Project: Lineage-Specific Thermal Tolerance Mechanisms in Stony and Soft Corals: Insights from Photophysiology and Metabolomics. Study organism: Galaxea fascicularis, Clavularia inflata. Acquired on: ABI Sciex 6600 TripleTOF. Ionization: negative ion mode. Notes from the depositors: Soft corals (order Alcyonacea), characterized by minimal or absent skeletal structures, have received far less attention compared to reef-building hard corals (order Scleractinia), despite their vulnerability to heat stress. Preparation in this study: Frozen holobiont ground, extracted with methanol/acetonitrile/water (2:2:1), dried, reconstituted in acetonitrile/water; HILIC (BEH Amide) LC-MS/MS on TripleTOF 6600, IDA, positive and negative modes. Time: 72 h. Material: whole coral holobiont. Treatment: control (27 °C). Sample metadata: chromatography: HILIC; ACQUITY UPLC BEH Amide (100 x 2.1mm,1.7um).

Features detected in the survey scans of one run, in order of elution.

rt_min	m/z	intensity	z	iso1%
0.38	187.025	6.3e6	-	-
0.38	382.115	6.3e6	-	-
0.38	312.099	6.1e6	-	-
0.38	296.088	6.0e6	-	-
0.38	516.163	6.0e6	-	-
0.38	492.163	5.9e6	-	-
0.38	500.142	4.7e6	-	-
0.38	359.088	3.8e6	-	-
0.38	597.185	3.7e6	-	-
0.39	164.084	1.2e7	-	-
0.39	218.119	1.2e7	-	-
0.39	334.105	1.2e7	-	-
0.39	142.051	1.1e7	-	-
0.39	409.125	9.9e6	-	-
0.39	545.189	8.8e6	-	-
0.39	448.136	8.8e6	-	-
0.39	348.120	8.2e6	-	-
0.39	303.062	6.6e6	-	-
0.39	314.213	6.6e6	-	-
0.39	420.105	5.7e6	-	-
0.39	520.157	5.7e6	-	-
0.39	351.120	4.6e6	-	-
0.39	473.133	3.9e6	-	-
0.39	544.255	3.7e6	-	-
0.39	559.168	3.5e6	-	-
0.39	442.154	2.4e6	-	-
0.39	311.078	2.3e6	-	-
0.40	292.172	1.3e7	-	-
0.40	465.305	1.3e7	-	-
0.40	282.968	1.2e7	-	-
0.40	566.199	1.1e7	-	-
0.40	473.156	1.1e7	-	-
0.40	235.101	1.1e7	-	-
0.40	163.015	1.1e7	-	-
0.40	428.120	1.0e7	-	-
0.40	261.052	8.0e6	-	-
0.40	481.147	7.1e6	-	-
0.40	467.131	7.0e6	-	-
0.40	407.110	6.9e6	-	-
0.40	378.130	5.1e6	-	-
0.40	168.030	4.9e6	-	-
0.40	230.997	4.7e6	-	-
0.40	284.965	4.7e6	-	-
0.40	200.986	3.9e6	-	-
0.40	491.178	3.5e6	-	-
0.40	164.035	3.0e6	-	-
0.40	246.077	2.9e6	-	-
0.41	115.030	1.2e7	-	-
0.41	175.051	1.1e7	-	-
0.41	552.184	9.4e6	-	-
0.41	367.115	7.6e6	-	-
0.41	254.094	6.9e6	-	-
0.41	256.109	6.6e6	-	-
0.41	187.051	6.4e6	-	-
0.41	936.267	6.1e6	-	-
0.41	330.110	5.8e6	-	-
0.41	137.012	4.3e6	-	-
0.41	288.197	4.0e6	-	-
0.41	573.184	3.8e6	-	-
0.41	274.987	3.4e6	-	-
0.42	578.200	1.3e7	-	-
0.42	605.210	1.2e7	-	-
0.42	198.077	9.6e6	-	-
0.42	216.981	9.3e6	-	-
0.42	423.014	9.2e6	-	-
0.42	309.073	8.9e6	-	-
0.42	591.194	8.9e6	-	-
0.42	252.088	8.4e6	-	-
0.42	173.036	6.5e6	-	-
0.42	121.006	6.5e6	-	-
0.42	113.037	4.7e6	-	-
0.42	90.035	4.3e6	-	-
0.42	505.031	4.1e6	-	-
0.42	285.081	2.3e6	-	-
0.43	249.052	1.3e7	-	-
0.43	240.051	1.1e7	-	-
0.43	261.088	1.1e7	-	-
0.43	84.009	8.7e6	-	-
0.43	322.104	7.3e6	-	-
0.43	82.006	5.9e6	-	-
0.43	250.125	5.5e6	-	-
0.43	248.093	4.9e6	-	-
0.43	265.119	4.5e6	-	-
0.43	475.347	4.0e6	-	-
0.43	229.062	3.5e6	-	-
0.43	244.109	3.2e6	-	-
0.43	157.041	3.2e6	-	-
0.43	167.048	2.5e6	-	-
0.43	290.078	2.1e6	-	-
0.44	183.012	1.3e7	-	-
0.44	111.009	1.3e7	-	-
0.44	236.068	1.2e7	-	-
0.44	110.001	1.1e7	-	-
0.44	282.186	9.9e6	-	-
0.44	416.183	9.7e6	-	-
0.44	125.024	7.6e6	-	-
0.44	80.014	6.2e6	-	-
0.44	285.019	5.0e6	-	-
0.44	206.070	4.3e6	-	-
0.44	811.279	3.6e6	-	-
0.44	434.030	3.1e6	-	-
0.44	183.031	2.2e6	-	-
0.45	308.125	8.3e6	-	-
0.45	105.046	8.2e6	-	-
0.45	131.025	8.0e6	-	-
0.45	140.043	7.8e6	-	-
0.45	493.300	7.5e6	-	-
0.45	507.316	7.2e6	-	-
0.45	441.152	7.1e6	-	-
0.45	419.108	6.0e6	-	-
0.45	322.094	3.5e6	-	-
0.45	288.099	3.2e6	-	-
0.45	273.088	3.1e6	-	-
0.45	244.083	2.2e6	-	-
0.46	453.152	1.4e7	1	25
0.46	303.099	1.3e7	-	-
0.46	199.061	1.0e7	-	-
0.46	121.016	1.0e7	-	-
0.46	383.073	9.3e6	-	-
0.46	97.029	9.1e6	-	-
0.46	427.136	8.7e6	-	-
0.46	417.162	8.4e6	-	-
0.46	393.094	7.1e6	-	-
0.46	337.185	6.7e6	-	-
0.46	169.051	5.9e6	-	-
0.46	473.169	5.7e6	-	-
0.46	162.020	5.1e6	-	-
0.46	217.098	5.0e6	-	-
0.46	188.047	4.6e6	-	-
0.46	163.040	4.2e6	-	-
0.46	116.025	2.6e6	-	-
0.46	424.016	2.5e6	-	-
0.47	563.200	1.3e7	1	24
0.47	480.163	1.3e7	-	-
0.47	439.136	1.2e7	-	-
0.47	209.075	1.1e7	-	-
0.47	309.153	1.1e7	-	-
0.47	192.067	9.2e6	-	-
0.47	505.158	7.3e6	-	-
0.47	169.014	5.3e6	-	-
0.47	185.046	4.9e6	-	-
0.47	79.030	2.8e6	-	-
0.47	467.168	2.4e6	-	-
0.49	105.009	1.3e7	-	-
0.49	466.147	1.2e7	-	-
0.49	455.255	9.9e6	1	41
0.49	274.003	8.2e6	-	-
0.49	415.260	5.4e6	-	-
0.49	533.117	4.5e6	-	-
0.49	688.247	3.0e6	-	-
0.49	345.073	2.5e6	-	-
0.49	677.232	2.4e6	-	-
0.50	309.174	1.1e7	-	-
0.50	362.136	1.0e7	-	-
0.50	549.184	9.9e6	-	-
0.50	94.030	7.2e6	-	-
0.50	82.961	5.8e6	-	-
0.50	91.030	4.6e6	-	-
0.50	389.131	4.4e6	-	-
0.50	159.971	4.3e6	-	-
0.50	287.114	4.3e6	-	-
0.50	364.213	4.0e6	-	-
0.50	356.099	4.0e6	-	-
0.50	362.197	3.7e6	-	-
0.50	199.025	3.2e6	-	-
0.50	82.954	3.1e6	-	-
0.50	258.098	2.4e6	-	-
0.51	286.181	1.3e7	1	23
0.51	193.062	1.3e7	-	-
0.51	196.062	1.2e7	-	-
0.51	173.036	9.5e6	-	-
0.51	134.000	9.2e6	-	-
0.51	411.113	8.7e6	-	-
0.51	266.067	7.7e6	-	-
0.51	663.252	7.4e6	-	-
0.51	208.049	7.0e6	-	-
0.51	447.152	6.1e6	-	-
0.51	538.205	5.9e6	-	-
0.51	346.202	5.7e6	-	-
0.51	552.220	5.7e6	-	-
0.51	153.043	4.9e6	-	-
0.51	109.017	4.3e6	-	-
0.51	360.218	3.6e6	-	-
0.51	328.228	3.5e6	-	-
0.51	113.024	3.5e6	-	-
0.51	278.067	2.4e6	-	-
0.52	252.051	1.3e7	-	-
0.52	298.093	1.0e7	-	-
0.52	130.051	9.9e6	-	-
0.52	304.094	3.7e6	-	-
0.52	204.041	3.5e6	-	-
0.53	178.051	1.3e7	-	-
0.53	98.956	1.3e7	-	-
0.53	248.068	1.1e7	-	-
0.53	231.078	9.6e6	-	-
0.53	244.073	9.5e6	-	-
0.53	255.099	8.8e6	-	-
0.53	125.991	8.3e6	-	-
0.53	79.957	8.2e6	-	-
0.53	255.062	6.3e6	-	-
